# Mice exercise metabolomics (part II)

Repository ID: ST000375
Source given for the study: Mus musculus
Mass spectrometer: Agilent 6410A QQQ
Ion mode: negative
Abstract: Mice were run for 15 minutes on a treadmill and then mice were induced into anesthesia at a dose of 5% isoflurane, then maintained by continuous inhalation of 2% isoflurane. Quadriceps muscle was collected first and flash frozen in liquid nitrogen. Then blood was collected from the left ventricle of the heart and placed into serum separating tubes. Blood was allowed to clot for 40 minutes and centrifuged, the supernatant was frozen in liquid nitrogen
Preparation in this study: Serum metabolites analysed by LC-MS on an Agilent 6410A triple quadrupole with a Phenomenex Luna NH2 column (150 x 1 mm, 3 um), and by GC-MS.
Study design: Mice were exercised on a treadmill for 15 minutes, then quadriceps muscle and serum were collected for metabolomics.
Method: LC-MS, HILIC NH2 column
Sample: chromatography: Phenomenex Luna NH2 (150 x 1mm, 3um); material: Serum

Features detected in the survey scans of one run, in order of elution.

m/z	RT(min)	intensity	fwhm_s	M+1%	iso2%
397.873	24.75	1.0e3	15	-	-
292.896	24.76	3.0e3	51	-	-
209.939	24.76	1.7e3	27	-	-
366.894	24.76	1.3e3	28	-	-
332.920	24.78	1.6e3	31	-	-
287.919	24.80	2.1e3	25	-	-
439.880	24.80	1.0e3	83	-	-
442.872	24.80	9.1e2	66	-	-
195.817	24.81	1.2e3	16	-	-
157.129	24.81	1.2e3	14	-	-
191.026	24.81	9.9e2	9	-	-
193.060	24.81	9.3e2	10	-	-
194.944	24.83	1.0e3	11	-	-
247.047	24.86	4.2e3	41	-	-
196.906	24.86	1.1e3	17	-	-
310.909	24.88	2.2e3	17	-	-
338.905	24.88	1.4e3	14	-	-
198.958	24.90	1.1e3	35	-	-
325.022	24.90	9.2e2	16	33	-
249.039	24.95	2.0e3	11	-	-
397.869	24.95	1.2e3	64	-	-
197.814	24.96	1.7e3	24	-	-
335.905	24.98	2.4e3	53	-	-
313.912	24.98	1.6e3	21	-	-
311.919	24.98	1.4e3	9	-	-
214.917	25.00	1.6e3	9	-	-
380.908	25.00	1.0e3	17	-	-
191.021	25.00	9.9e2	11	-	-
290.910	25.00	8.7e2	12	-	-
283.271	25.01	1.2e3	9	-	-
297.825	25.01	9.7e2	12	-	-
214.924	25.03	1.4e3	10	-	-
331.927	25.03	1.1e3	7	-	-
310.904	25.05	1.9e3	12	-	-
518.854	25.05	1.2e3	107	25	-
116.967	25.05	8.7e2	32	-	-
311.913	25.06	1.6e3	31	-	-
289.914	25.06	1.2e3	61	-	-
272.889	25.08	1.4e3	16	-	-
395.875	25.08	9.4e2	14	-	-
211.937	25.08	8.9e2	4	-	-
325.027	25.08	8.8e2	9	-	-
173.962	25.10	3.6e3	135	-	-
259.927	25.10	2.0e3	70	-	-
255.826	25.10	1.3e3	55	-	-
193.059	25.10	1.1e3	41	-	-
370.872	25.10	9.1e2	18	-	-
332.921	25.11	1.7e3	20	-	-
261.060	25.11	1.4e3	11	-	-
174.960	25.13	2.8e3	15	-	-
364.895	25.13	2.2e3	6	30	-
219.849	25.13	9.6e2	57	-	-
176.049	25.16	1.8e3	48	-	-
248.977	25.16	1.3e3	21	-	-
194.939	25.16	9.9e2	8	-	-
414.877	25.16	9.2e2	6	-	-
329.926	25.16	8.9e2	20	-	-
306.082	25.18	1.1e3	39	-	-
186.978	25.18	1.0e3	21	-	-
174.958	25.20	2.6e3	13	-	-
214.918	25.20	1.8e3	15	-	-
398.863	25.20	8.8e2	11	-	-
310.907	25.21	2.1e3	22	-	-
287.915	25.21	2.0e3	10	-	-
260.924	25.21	1.4e3	47	-	-
297.826	25.21	1.4e3	7	-	-
257.822	25.21	1.2e3	25	-	-
331.922	25.23	9.7e2	21	-	-
211.934	25.23	8.6e2	9	-	-
194.909	25.25	1.3e3	6	-	-
274.884	25.25	9.7e2	14	-	-
439.882	25.26	1.0e3	17	-	-
212.935	25.26	8.7e2	24	-	-
474.846	25.28	1.6e3	98	-	-
156.950	25.28	1.3e3	23	-	-
196.911	25.28	1.2e3	17	-	-
364.892	25.30	2.3e3	13	-	-
338.900	25.30	1.8e3	90	-	-
313.917	25.31	1.2e3	12	-	-
209.939	25.33	2.2e3	33	-	-
332.924	25.33	1.6e3	12	-	-
294.896	25.33	9.2e2	24	-	-
257.929	25.36	2.3e3	33	-	-
366.894	25.36	1.4e3	17	-	-
191.025	25.38	1.2e3	11	-	-
274.889	25.38	1.1e3	12	-	-
197.813	25.40	1.4e3	20	-	-
313.911	25.41	1.5e3	26	-	-
285.105	25.41	1.4e3	33	-	-
276.937	25.41	1.3e3	8	-	-
261.064	25.43	1.5e3	17	-	-
234.926	25.45	3.2e3	66	14	-
157.127	25.45	1.2e3	36	-	-
248.979	25.46	1.4e3	25	-	-
325.030	25.46	9.9e2	8	-	-
352.865	25.46	9.3e2	6	-	-
162.844	25.50	1.2e3	69	-	-
339.033	25.50	8.7e2	4	-	-
380.909	25.51	8.9e2	32	-	-
176.048	25.53	2.1e3	31	-	-
119.036	25.53	2.0e3	19	-	-
958.966	25.53	1.2e3	10	-	-
292.897	25.56	2.9e3	34	26	-
395.871	25.56	1.0e3	57	-	-
194.943	25.56	9.6e2	10	-	-
398.868	25.56	9.5e2	29	-	-
337.902	25.58	2.2e3	50	-	-
259.927	25.58	1.5e3	10	-	-
338.904	25.58	1.4e3	9	-	-
194.915	25.58	1.4e3	6	-	-
255.829	25.58	1.0e3	8	-	-
331.924	25.58	9.7e2	12	-	-
174.959	25.60	3.0e3	22	-	-
287.917	25.61	2.1e3	32	-	-
177.044	25.61	8.6e2	20	-	-
314.910	25.63	2.6e3	39	-	-
366.893	25.63	1.3e3	80	-	-
196.912	25.63	1.2e3	8	-	-
329.930	25.63	1.1e3	24	-	-
414.881	25.63	9.2e2	60	-	-
283.267	25.65	1.6e3	35	-	-
136.941	25.68	3.7e3	22	-	-
439.879	25.68	8.9e2	64	-	-
214.918	25.70	1.7e3	34	-	-
193.057	25.70	9.5e2	12	-	-
396.869	25.71	3.2e3	74	-	-
160.845	25.71	1.2e3	36	-	-
442.872	25.71	9.8e2	15	-	-
311.914	25.73	1.6e3	22	-	-
196.908	25.73	1.2e3	24	-	-
255.825	25.73	1.1e3	12	-	-
318.893	25.73	1.0e3	38	-	-
248.975	25.75	1.4e3	10	-	-
194.909	25.75	1.2e3	7	-	-
199.003	25.75	8.9e2	34	-	-
272.888	25.76	1.5e3	34	-	-
289.912	25.76	9.8e2	20	-	-
59.018	25.76	9.3e2	34	-	-
285.101	25.78	1.5e3	15	-	-
157.125	25.78	1.1e3	8	-	-
209.941	25.83	1.9e3	8	-	-
276.938	25.83	1.7e3	21	-	-
313.915	25.83	1.5e3	20	-	-
306.081	25.88	1.0e3	40	-	-
136.943	25.90	4.1e3	24	-	-
157.128	25.90	1.1e3	26	-	-
193.060	25.90	1.1e3	38	-	-
330.922	25.91	3.5e3	34	31	50
155.951	25.91	1.7e3	71	-	-
259.923	25.91	1.7e3	24	-	-
208.076	25.91	1.4e3	65	-	-
194.913	25.91	1.2e3	11	-	-
534.811	25.91	8.8e2	17	-	-
209.937	25.93	2.0e3	15	-	-
259.927	25.93	1.7e3	19	-	-
186.977	25.93	8.7e2	8	-	-
233.929	25.96	3.6e3	72	-	-
249.042	25.96	2.2e3	65	-	-
335.907	25.96	2.2e3	15	-	-
261.065	25.96	1.5e3	13	-	-
174.957	25.98	2.8e3	6	-	-
276.934	25.98	1.4e3	19	-	-
255.824	25.98	1.1e3	8	-	-
119.034	26.00	2.4e3	67	-	-
310.906	26.00	2.1e3	36	-	-
197.809	26.00	1.4e3	19	-	-
195.815	26.00	1.3e3	76	-	-
397.870	26.01	1.0e3	17	-	-
230.923	26.01	9.4e2	17	-	-
253.022	26.01	9.2e2	6	-	-
335.910	26.03	1.8e3	6	-	-
191.025	26.03	1.1e3	18	-	-
186.982	26.03	1.0e3	12	-	-
442.877	26.03	8.7e2	21	-	-
442.869	26.05	9.1e2	14	40	-
257.931	26.06	2.3e3	20	-	-
337.906	26.06	1.8e3	11	-	-
332.922	26.06	1.7e3	9	-	-
214.920	26.06	1.4e3	7	-	-
248.980	26.06	1.2e3	12	-	-
276.941	26.06	1.2e3	9	-	-
331.926	26.06	9.8e2	6	-	-
174.963	26.08	2.7e3	7	-	-
196.911	26.08	1.7e3	8	-	-
195.819	26.08	1.0e3	13	-	-
370.874	26.08	9.3e2	44	-	-
59.021	26.08	8.9e2	5	-	-
260.928	26.10	1.2e3	9	-	-
209.942	26.11	2.2e3	11	-	-
297.828	26.13	1.2e3	27	-	-
199.007	26.15	9.4e2	8	-	-
255.237	26.16	3.1e3	96	-	-
332.918	26.18	1.6e3	12	33	-
195.814	26.23	1.2e3	8	-	-
219.851	26.23	1.1e3	19	-	-
191.024	26.23	1.1e3	16	-	-
176.052	26.25	1.8e3	35	-	-
276.937	26.25	1.4e3	7	-	-
136.941	26.26	4.0e3	20	-	-
257.929	26.26	2.4e3	20	-	-
